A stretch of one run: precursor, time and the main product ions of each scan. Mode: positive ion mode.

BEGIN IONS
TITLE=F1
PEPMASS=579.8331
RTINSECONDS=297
524.2609 13
499.2660 13
497.2526 16
479.2383 13
353.2161 13
269.1095 13
245.1250 19
221.1347 28
218.0923 13
217.1283 13
214.0893 13
207.1129 16
200.1371 33
200.1005 14
183.1086 22
177.1088 72
166.0857 22
159.0894 18
145.0734 15
144.0739 62
133.0830 100
130.0634 16
129.0997 39
124.0763 21
120.0778 14
117.0894 14
110.0706 15
102.0655 27
END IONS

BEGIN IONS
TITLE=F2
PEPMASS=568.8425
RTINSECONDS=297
479.2331 12
397.2132 13
292.1574 12
284.1171 13
275.1692 13
235.1376 15
228.1277 13
226.1491 15
221.1316 17
215.1409 13
201.1161 16
199.1051 14
191.0862 11
177.1092 50
168.1084 14
159.0875 14
155.0965 15
146.0895 14
144.0743 18
139.0840 13
136.0736 37
133.0834 100
130.0601 15
129.1007 16
124.0787 35
120.0786 29
110.0723 15
102.0663 24
END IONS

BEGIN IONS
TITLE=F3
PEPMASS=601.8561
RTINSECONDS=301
372.2202 20
331.1683 18
310.1811 25
309.2001 19
265.1743 19
249.0977 19
240.1375 22
227.1049 21
226.1532 25
217.1373 22
213.0866 19
201.1242 29
195.1218 18
188.1001 19
185.1004 21
177.1131 100
169.1347 22
166.0873 69
159.0920 21
146.0940 22
144.0771 63
143.1205 20
134.0873 18
133.0856 75
131.0697 19
129.1021 78
124.0809 24
120.0816 44
END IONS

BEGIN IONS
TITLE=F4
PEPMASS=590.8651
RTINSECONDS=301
479.2694 22
349.1795 20
301.1458 20
283.1746 24
244.1702 26
243.1375 21
229.1135 21
221.1359 23
211.1431 28
202.1182 20
201.1235 21
186.0855 19
185.0953 28
183.1489 22
177.1118 68
175.0935 19
169.0766 25
166.0885 39
155.0996 37
155.0805 27
144.0741 29
143.1160 26
133.0851 100
129.1004 49
124.0849 34
120.0796 37
104.0521 26
102.0665 52
END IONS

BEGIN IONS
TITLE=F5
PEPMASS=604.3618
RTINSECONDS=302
486.2485 5
348.1662 5
326.1761 5
270.1411 5
270.1086 5
249.1009 5
221.1391 10
213.0889 5
199.1247 5
195.0885 8
192.1126 5
177.1124 47
159.1205 6
155.0984 24
146.0928 11
143.1193 5
136.0730 7
135.0920 5
134.0912 5
133.0855 100
131.0724 10
130.0873 6
129.1020 11
124.0798 20
120.0801 11
113.0595 6
110.0710 10
102.0678 42
END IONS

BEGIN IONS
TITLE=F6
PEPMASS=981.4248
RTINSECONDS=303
742.3851 38
646.8726 29
633.2700 35
547.2165 30
529.2594 30
482.2376 28
462.2143 52
461.1591 30
399.1372 27
381.2236 100
357.2124 28
337.2048 32
331.1656 27
318.1447 28
314.1393 35
288.1246 30
258.1028 45
241.0762 42
240.1282 29
234.1357 31
225.1010 38
219.1348 47
209.0889 28
201.1217 38
132.0998 33
129.1005 52
120.0820 31
104.0526 33
END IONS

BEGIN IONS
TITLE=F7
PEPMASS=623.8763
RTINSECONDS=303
622.0366 100
558.0220 4
540.0117 12
477.9939 5
475.9978 3
393.9745 3
END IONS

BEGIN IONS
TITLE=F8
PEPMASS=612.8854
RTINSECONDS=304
522.3098 10
284.1261 12
283.1439 11
251.1535 11
235.1125 14
221.1386 24
217.1032 10
211.1094 10
201.1267 16
199.0937 11
191.1185 11
188.1045 17
187.1096 11
178.1185 20
177.1139 88
175.0984 19
166.0911 25
159.0988 19
155.0986 15
146.0955 17
144.0778 16
136.0773 11
133.0873 100
129.1037 13
124.0796 23
120.0809 30
110.0749 11
102.0708 21
END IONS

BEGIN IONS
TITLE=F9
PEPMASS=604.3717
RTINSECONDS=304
577.2862 17
481.2797 18
445.2516 16
412.2359 16
373.1446 14
261.1611 15
257.1678 14
245.1413 16
240.1417 16
221.1385 15
217.1425 17
201.1229 17
187.1105 15
183.1097 17
177.1123 19
169.1362 14
159.0829 15
155.0982 20
146.0956 29
141.1003 14
136.0768 21
133.0866 100
130.0546 19
129.1042 49
126.0586 14
124.0810 25
120.0814 25
102.0681 48
END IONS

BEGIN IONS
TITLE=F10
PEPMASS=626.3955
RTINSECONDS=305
624.0488 48
623.0472 99
622.0388 7
542.0279 10
541.0234 15
540.0220 6
477.0070 6
476.0078 6
283.1798 7
221.1438 7
201.1276 7
199.1117 6
187.1474 9
177.1171 52
175.1015 10
168.1117 12
161.1207 6
159.1028 6
155.1029 40
146.0962 19
134.0933 13
133.0891 100
129.1083 12
129.0681 6
124.0843 39
120.0836 7
117.0934 8
102.0701 44
END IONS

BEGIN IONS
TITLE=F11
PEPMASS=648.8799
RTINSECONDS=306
648.8799 100
646.8694 2
645.8669 3
645.3716 3
435.2289 2
398.2184 2
394.2261 2
393.2216 2
265.1703 2
221.1433 4
210.1206 2
199.1027 2
189.1145 2
188.1085 7
187.1100 2
178.1225 4
177.1154 15
166.0939 6
144.0803 16
133.0896 14
129.1063 2
120.0837 2
110.0743 2
END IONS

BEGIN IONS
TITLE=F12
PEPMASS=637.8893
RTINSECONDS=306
613.3578 8
309.1982 6
283.1805 6
265.1703 10
222.1508 8
221.1433 25
213.0974 7
210.1202 6
199.1332 8
188.1073 28
178.1214 7
177.1167 85
175.1039 7
166.0921 21
155.1036 12
146.0989 9
144.0805 45
136.0777 6
134.0918 10
133.0894 100
131.0747 11
130.0699 7
129.1048 24
124.0838 16
122.0670 10
120.0831 13
110.0729 6
102.0708 17
END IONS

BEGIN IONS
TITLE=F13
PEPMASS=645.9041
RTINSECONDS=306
644.0289 11
567.3114 10
508.2857 9
437.2493 10
345.2020 13
265.1740 22
243.1569 13
243.1294 12
239.1544 11
227.1073 9
222.1416 17
221.1435 27
213.0958 9
210.1246 10
188.1086 20
177.1174 74
166.0940 40
155.1073 10
144.0836 32
136.0646 9
134.0941 12
133.0898 100
132.0871 13
131.0711 10
129.1067 25
124.0836 16
110.0751 9
102.0697 22
END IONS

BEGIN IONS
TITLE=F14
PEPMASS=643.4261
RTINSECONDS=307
602.0366 18
316.1420 17
265.1740 19
240.1489 17
221.1435 26
219.1321 19
199.1317 20
197.1329 30
188.1091 23
177.1176 100
175.1041 27
166.0951 41
159.0967 23
155.1034 31
155.0847 28
146.0991 18
144.0811 50
136.0755 17
133.0906 84
132.0818 17
130.0848 17
129.1064 66
124.0846 41
120.0844 38
115.0877 19
110.0736 23
102.0719 28
98.0639 25
END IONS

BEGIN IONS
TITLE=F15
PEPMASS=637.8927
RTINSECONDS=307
309.1666 16
301.1598 20
274.1292 20
245.0844 17
243.1249 19
235.1164 17
226.1262 17
221.1456 20
214.0955 18
213.1419 16
213.0918 22
201.1268 18
186.0929 18
185.0997 16
183.1532 21
177.1185 61
175.1232 17
166.0955 61
159.0976 19
144.0815 21
143.0480 23
136.0803 22
133.0890 100
131.0724 22
129.1059 58
120.0847 26
117.0930 23
110.0743 29
END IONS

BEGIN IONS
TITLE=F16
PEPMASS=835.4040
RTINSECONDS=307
564.2610 33
389.1629 25
355.1803 24
300.1674 24
258.1160 24
252.1393 32
242.0919 27
227.1091 42
219.1407 100
215.1462 28
214.1265 25
201.0931 27
199.1160 36
187.1496 50
173.1346 35
173.0989 24
171.1201 32
155.0862 28
143.1225 50
136.0793 47
132.1045 45
132.0859 34
129.1054 40
120.0861 38
110.0733 29
104.0574 28
102.0574 41
101.0734 29
END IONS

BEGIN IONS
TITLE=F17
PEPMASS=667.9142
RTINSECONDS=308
657.3826 5
622.0461 27
525.2957 5
507.2864 5
419.2386 7
393.2182 5
353.2252 6
331.1812 6
265.1714 7
221.1440 29
210.1217 23
199.1028 5
188.1079 26
178.1192 8
177.1166 82
175.1011 10
166.0937 28
155.1015 7
144.0805 62
134.0927 15
133.0895 100
131.0733 6
129.1055 9
124.0844 5
122.0673 9
110.0754 8
102.0693 10
END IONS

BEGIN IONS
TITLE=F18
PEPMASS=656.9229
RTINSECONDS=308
639.3707 4
481.2712 5
419.2324 4
309.1992 4
287.1548 4
283.1858 5
243.1575 4
222.1472 4
221.1447 24
201.1283 4
199.1299 4
188.1065 7
177.1164 76
175.1004 5
168.1105 4
166.0935 14
159.1043 4
157.0917 4
155.1019 16
146.0964 6
144.0797 24
134.0923 6
133.0889 100
131.0743 6
129.1055 9
124.0833 12
120.0849 5
102.0697 17
END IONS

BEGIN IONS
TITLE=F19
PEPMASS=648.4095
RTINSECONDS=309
532.7872 8
241.8759 5
229.1222 8
226.1263 7
221.1398 12
217.1373 7
215.1453 6
213.0929 8
199.1302 7
185.1346 6
177.1166 67
175.1249 8
175.0998 13
155.1033 26
146.0981 17
136.0775 6
134.0930 8
133.0896 100
131.0751 9
130.1079 6
129.1049 10
124.0835 45
120.0821 8
117.0944 6
111.0801 7
110.0738 8
102.0701 61
89.0629 5
END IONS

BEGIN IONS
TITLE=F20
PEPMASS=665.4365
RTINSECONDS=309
657.3842 6
623.0493 7
622.0442 41
523.2866 7
479.2592 6
391.2041 6
349.1912 6
287.1526 6
265.1698 6
243.1243 6
232.1365 7
221.1446 26
199.1284 14
199.1006 6
188.1064 20
177.1160 66
166.0940 58
155.1017 16
146.1004 6
144.0797 45
136.0784 15
134.0936 7
133.0896 100
131.0727 6
129.1054 14
124.0843 14
117.0938 6
102.0692 24
END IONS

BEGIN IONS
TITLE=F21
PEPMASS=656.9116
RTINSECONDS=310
595.3559 37
594.3043 37
381.2289 38
329.1906 36
300.1591 40
298.1476 46
286.1421 45
251.1598 37
237.1339 66
221.1422 40
212.1057 56
209.1043 39
201.1261 50
187.0722 57
177.1148 100
171.1146 49
169.1379 42
169.0956 38
167.0822 37
166.0920 40
159.0775 46
143.1175 45
141.1031 38
136.0789 47
133.0877 97
129.1028 91
110.0725 45
102.0674 64
END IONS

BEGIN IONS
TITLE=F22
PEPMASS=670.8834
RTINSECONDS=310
670.8826 24
569.3049 5
541.0139 5
325.1639 6
283.1803 6
244.0966 5
221.1417 10
217.1387 7
213.0885 7
199.1236 7
190.1211 6
187.1085 7
183.1510 7
178.1165 8
177.1138 51
175.0961 9
159.0984 5
155.1002 26
147.0771 5
146.0949 10
134.0910 6
133.0866 100
131.0717 7
129.1033 17
124.0809 21
117.0922 7
111.0742 10
102.0679 28
END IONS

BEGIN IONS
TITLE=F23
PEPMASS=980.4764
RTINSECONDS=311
959.4557 29
703.3981 20
702.4008 32
614.3179 25
539.3332 54
516.2422 22
515.2509 59
470.2391 23
444.2171 26
402.1678 91
384.1559 32
374.1774 30
346.1427 21
331.1274 27
328.1936 24
283.1795 100
260.0877 55
240.1380 24
213.1628 21
212.1039 21
201.1262 20
199.1111 24
189.0882 21
186.1253 34
129.1038 38
120.0831 29
104.0512 20
101.0732 22
END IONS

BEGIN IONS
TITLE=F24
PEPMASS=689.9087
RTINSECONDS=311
595.3256 7
539.9991 7
481.2615 5
391.1880 5
375.1973 6
309.1858 6
265.1631 12
240.1098 6
232.1283 14
221.1379 27
210.1152 18
201.1190 5
188.1020 33
178.1155 8
177.1120 83
175.0963 6
166.0896 42
155.0988 6
146.0942 6
144.0760 74
134.0874 11
133.0849 100
131.0719 9
129.1014 6
124.0797 12
120.0819 6
117.0922 10
102.0658 8
END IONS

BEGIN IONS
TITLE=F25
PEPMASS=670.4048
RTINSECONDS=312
623.0257 11
622.0250 17
475.9882 6
406.2173 6
316.1234 9
298.1355 8
265.1605 8
244.1331 8
221.1366 15
199.1241 7
181.0937 8
178.1156 7
177.1356 7
177.1114 44
175.0958 10
168.1063 10
159.0934 17
155.0971 30
146.0925 32
136.0746 14
134.0862 9
133.0858 100
131.0695 6
129.1020 25
124.0802 38
120.0793 8
111.0734 7
102.0669 52
END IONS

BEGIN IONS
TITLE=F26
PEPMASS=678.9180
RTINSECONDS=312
507.2755 8
287.1386 5
265.1662 4
247.1271 5
226.1560 5
221.1380 18
210.1156 5
201.1029 5
186.1250 7
177.1118 45
175.0979 11
173.1262 5
168.1067 6
167.0925 5
166.0870 17
156.0721 5
155.0990 9
146.0955 11
144.0767 20
134.0885 11
133.0854 100
131.0685 6
130.1053 6
129.1017 10
124.0809 19
120.0808 7
110.0706 5
102.0668 6
END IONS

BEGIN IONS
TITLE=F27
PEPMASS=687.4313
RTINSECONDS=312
525.2783 11
331.1930 11
309.1881 9
285.1615 9
265.1606 14
232.1284 13
226.1175 17
221.1378 32
210.1136 14
200.1320 11
199.1271 12
189.0856 10
188.1064 28
177.1111 100
166.0899 58
157.0983 10
155.0994 24
146.0950 10
144.0772 58
136.0744 18
134.0918 16
133.0852 92
131.0718 10
129.1032 13
124.0812 14
120.0796 19
117.0905 10
102.0656 25
END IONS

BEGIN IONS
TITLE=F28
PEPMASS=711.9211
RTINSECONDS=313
657.3640 8
331.1717 10
287.1450 7
265.1620 7
232.1289 13
226.1157 6
222.1429 8
221.1383 35
210.1154 14
199.1260 8
188.1033 41
177.1116 97
175.0952 7
166.0888 65
159.0971 7
155.1001 7
146.0922 9
144.0763 63
136.0758 8
134.0883 8
133.0856 100
131.0697 7
129.1018 17
124.0797 12
122.0640 7
120.0808 9
117.0901 9
102.0655 8
END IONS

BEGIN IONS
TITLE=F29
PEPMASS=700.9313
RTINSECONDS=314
551.3017 4
481.2622 4
309.1862 6
283.1763 5
265.1657 4
221.1376 23
219.1164 5
213.0887 7
212.1015 4
201.1233 6
188.1017 15
178.1153 8
177.1121 58
175.0967 6
173.1283 6
166.0891 23
159.0939 5
155.0972 20
146.0947 9
144.0772 31
136.0745 5
134.0899 5
133.0856 100
131.0700 9
129.1020 7
124.0796 18
117.0903 10
102.0672 18
END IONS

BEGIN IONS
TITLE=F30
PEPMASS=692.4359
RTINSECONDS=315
587.2763 18
226.1236 18
214.1246 22
202.1302 18
199.1290 33
186.1258 19
183.1505 19
181.1031 21
177.1158 40
175.1010 28
171.1160 18
169.1369 17
168.1129 21
159.0942 19
155.0997 40
146.0976 35
143.1217 26
142.0983 19
136.0775 30
133.0891 100
131.0751 17
129.1071 50
124.0815 56
120.0832 32
115.0911 19
110.0737 50
104.0556 19
102.0684 94
END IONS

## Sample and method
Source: Homo sapiens
MS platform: maXis
Method: aqueous extract, maXis
Material: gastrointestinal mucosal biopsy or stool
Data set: Human dataset
